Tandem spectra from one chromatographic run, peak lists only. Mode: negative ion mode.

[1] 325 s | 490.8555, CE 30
m/z|Height
59.015|271
60.993|29
156.988|1000
238.856|717
294.904|127
366.845|213

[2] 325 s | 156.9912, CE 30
m/z|Height
59.014|1000

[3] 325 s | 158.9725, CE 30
m/z|Height
59.014|1000
60.994|128
61.017|15

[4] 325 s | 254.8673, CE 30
m/z|Height
59.014|1000

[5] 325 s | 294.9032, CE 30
m/z|Height
59.015|1000
94.978|41
98.949|30
100.945|18
114.922|26
132.933|67
132.944|14
170.893|83
182.910|25
188.900|54
238.865|131

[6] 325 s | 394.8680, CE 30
m/z|Height
59.014|1000
100.971|104
114.983|50
156.992|117
198.893|76
198.905|57
198.950|132
234.891|21
252.837|85
270.855|132
294.894|46
296.888|81

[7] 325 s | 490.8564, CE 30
m/z|Height
59.015|449
156.990|1000
236.858|197
294.895|220
334.850|104

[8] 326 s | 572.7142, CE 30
m/z|Height
236.860|204
236.873|122
374.770|1000
376.767|823
376.788|103
376.891|103
376.910|103
430.730|165
430.757|330

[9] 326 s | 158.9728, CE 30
m/z|Height
59.014|1000
60.993|163
61.018|13

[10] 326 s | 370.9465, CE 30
m/z|Height
59.013|146
59.019|78
132.979|146
156.991|95
174.992|1000
252.831|81

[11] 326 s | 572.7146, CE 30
m/z|Height
278.935|144
336.813|39
374.731|83
374.778|1000
376.764|251
376.781|209
430.736|89
430.755|380
472.748|211
474.706|141

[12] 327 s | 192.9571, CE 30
m/z|Height
59.019|219
76.971|1000
94.983|802

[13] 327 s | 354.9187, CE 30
m/z|Height
59.014|1000
60.993|21
114.980|100
156.989|138
158.961|118
159.015|71

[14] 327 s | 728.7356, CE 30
m/z|Height
59.012|21
160.957|174
336.817|503
390.799|271
432.806|456
434.816|172
488.783|1000
530.807|253
532.774|253
532.820|253
586.772|199
604.739|270

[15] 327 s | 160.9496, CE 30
m/z|Height
59.015|141
60.994|1000
72.972|99

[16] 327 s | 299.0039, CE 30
m/z|Height
59.014|1000
59.986|32
60.995|35
72.969|26
98.948|636
100.972|14
157.038|77
198.893|116
201.023|111
236.841|21
236.861|650
236.883|21

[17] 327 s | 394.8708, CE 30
m/z|Height
59.014|1000
100.972|48
114.927|23
114.983|14
156.992|183
158.989|11
198.893|123
198.949|43
238.855|10
240.867|34
252.839|21
252.846|28
252.891|69
270.862|57
296.868|38

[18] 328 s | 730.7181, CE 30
m/z|Height
392.808|251
434.803|265
434.814|331
472.751|1000
472.765|517
508.730|286
532.790|293
544.680|370
570.709|114

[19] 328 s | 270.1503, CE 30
m/z|Height
59.016|1000
70.032|69
141.106|164

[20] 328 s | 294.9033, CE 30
m/z|Height
59.014|1000
60.070|11
94.982|15
98.949|38
132.938|54
170.892|38
188.898|21
236.858|27
238.861|11

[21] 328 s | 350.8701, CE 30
m/z|Height
59.014|1000
151.055|84
156.989|57

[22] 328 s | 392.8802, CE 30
m/z|Height
59.015|1000
156.990|261
236.864|110
238.855|61
238.872|11

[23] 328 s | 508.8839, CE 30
m/z|Height
60.991|89
158.967|72
214.929|1000

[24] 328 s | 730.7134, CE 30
m/z|Height
338.930|118
338.949|39
374.775|456
436.900|179
436.924|402
472.748|1000
490.802|95
544.688|474
570.708|51
570.725|307
570.747|204

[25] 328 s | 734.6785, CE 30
m/z|Height
432.741|53
474.743|167
512.666|404
512.686|1000
512.708|346
530.702|117
548.677|40
572.713|41
574.684|204
610.651|168
610.693|189

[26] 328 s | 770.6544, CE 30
m/z|Height
476.859|236
512.688|917
512.716|183
528.702|558
530.715|186
572.710|65
572.737|194
574.715|323
610.658|1000
628.691|406
628.742|271

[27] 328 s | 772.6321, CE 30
m/z|Height
478.847|138
512.683|1000
514.684|787
514.715|72
568.655|752
612.676|625
648.623|161
666.617|244

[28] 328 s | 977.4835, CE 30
m/z|Height
721.213|73
721.245|122
737.721|49
977.473|1000

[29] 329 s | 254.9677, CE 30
m/z|Height
59.015|1000

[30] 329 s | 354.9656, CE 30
m/z|Height
59.014|1000
60.994|46
114.981|100
132.983|14
156.989|110
158.961|152
159.000|22
159.014|83
256.938|32

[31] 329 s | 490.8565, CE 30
m/z|Height
59.014|390
156.989|1000
236.864|265
238.861|169
286.876|53
294.827|81
294.900|443
336.816|86
336.845|57
366.835|60

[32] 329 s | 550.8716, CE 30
m/z|Height
59.014|79
114.980|28
156.990|1000
159.011|33
159.019|22
254.965|75
256.938|198
256.994|66
294.908|40
354.906|55

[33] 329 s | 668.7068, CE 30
m/z|Height
374.772|445
472.745|1000

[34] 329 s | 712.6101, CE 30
m/z|Height
418.806|357
512.713|197
514.701|494
516.771|149
516.788|297
568.658|208
612.644|54
650.608|1000

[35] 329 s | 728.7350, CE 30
m/z|Height
116.964|295
334.847|1000
390.805|216
434.857|342
488.769|121
488.787|846
506.755|738
586.755|132
604.716|134

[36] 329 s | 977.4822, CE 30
m/z|Height
156.996|189
721.243|606
977.476|1000

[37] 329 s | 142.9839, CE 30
m/z|Height
59.013|1000
59.016|500

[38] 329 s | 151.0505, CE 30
m/z|Height
59.014|875
76.970|1000

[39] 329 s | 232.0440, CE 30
m/z|Height
138.017|1000

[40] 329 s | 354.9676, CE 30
m/z|Height
59.014|1000
60.992|19
114.979|116
156.987|188
158.962|137
159.015|193
236.855|25
255.229|11

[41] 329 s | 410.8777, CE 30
m/z|Height
59.016|324
116.949|130
117.004|217
214.926|1000

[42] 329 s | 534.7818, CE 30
m/z|Height
59.015|30
131.081|11
141.019|38
142.982|19
156.991|23
160.947|12
236.862|200
238.855|36
238.871|54
240.960|126
292.819|24
334.838|34
336.809|38
336.833|149
338.830|68
338.938|64
374.776|1000
392.755|18
392.773|37
392.794|18
434.778|29
512.786|21

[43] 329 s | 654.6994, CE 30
m/z|Height
156.992|63
158.991|25
160.952|51
236.867|31
334.840|414
334.870|37
350.865|94
352.869|189
390.802|149
392.891|80
394.864|80
394.891|40
414.781|41
432.788|63
432.811|1000
434.819|21
450.827|192
450.857|224
456.778|129
458.733|108
458.750|226
488.784|111
530.698|70
530.788|232

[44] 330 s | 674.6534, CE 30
m/z|Height
156.988|27
374.776|69
376.770|41
380.865|28
416.840|181
434.845|44
434.858|30
470.721|46
474.716|108
474.740|46
476.742|108
512.692|1000
514.659|32
514.687|579
514.826|16
532.709|49
568.645|211
612.642|491
630.633|71

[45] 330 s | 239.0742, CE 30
m/z|Height
59.015|1000
59.988|66
98.947|732
100.942|114
100.947|313
100.974|171
138.933|200
182.918|880

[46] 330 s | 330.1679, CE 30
m/z|Height
116.069|159
124.079|55
141.102|790
183.123|1000
183.134|133
207.152|71
295.126|85

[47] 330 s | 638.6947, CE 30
m/z|Height
318.874|262
434.712|123
434.734|184
514.682|1000
514.705|300

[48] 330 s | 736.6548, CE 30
m/z|Height
434.742|546
512.690|593
514.677|595
532.716|605
568.655|1000
568.688|750
612.673|908

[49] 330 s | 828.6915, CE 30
m/z|Height
570.715|1000

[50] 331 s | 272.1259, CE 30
m/z|Height
60.993|1000
151.049|81

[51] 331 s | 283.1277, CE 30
m/z|Height
59.015|517
82.975|245
220.889|1000

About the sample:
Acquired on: ABI Sciex 6600 TripleTOF
Run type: pooled QC
Method: HILIC, negative mode
Sample: material: Holobiont; sample source: holobiont; chromatography: HILIC; ACQUITY UPLC BEH Amide (100 x 2.1mm,1.7um)
Title: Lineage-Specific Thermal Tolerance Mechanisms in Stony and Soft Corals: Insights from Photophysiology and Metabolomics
